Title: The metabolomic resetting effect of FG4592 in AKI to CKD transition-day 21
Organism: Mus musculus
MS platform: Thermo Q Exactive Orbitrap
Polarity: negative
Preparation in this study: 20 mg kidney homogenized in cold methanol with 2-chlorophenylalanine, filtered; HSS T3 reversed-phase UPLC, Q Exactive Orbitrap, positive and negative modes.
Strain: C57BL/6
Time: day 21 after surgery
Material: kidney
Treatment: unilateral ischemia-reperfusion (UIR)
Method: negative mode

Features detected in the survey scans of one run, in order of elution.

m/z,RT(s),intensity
415.319,804,1.4e5
145.922,804,1.4e5
117.918,804,1.4e5
465.057,804,1.2e5
178.843,804,1.1e5
138.959,804,9.9e4
178.025,804,9.5e4
512.336,804,9.5e4
232.924,804,9.5e4
257.212,804,9.0e4
412.193,804,8.7e4
572.300,806,5.0e5
142.923,806,4.4e5
287.166,806,3.7e5
279.233,806,3.0e5
506.326,806,2.6e5
139.928,806,2.2e5
134.889,806,1.5e5
556.319,806,1.3e5
180.841,806,1.1e5
832.605,806,1.1e5
151.997,806,1.0e5
837.549,806,4.1e4
571.339,806,3.8e4
402.132,808,5.7e5
336.255,808,2.2e5
92.672,808,1.3e5
281.249,808,1.1e5
353.212,808,9.4e4
200.949,808,8.0e4
170.045,808,6.2e4
360.255,809,6.2e5
616.363,809,4.3e5
540.076,809,7.9e4
775.549,809,6.8e4
713.353,811,2.1e5
609.214,811,1.5e5
153.029,811,1.3e5
636.351,811,9.5e4
463.096,811,8.0e4
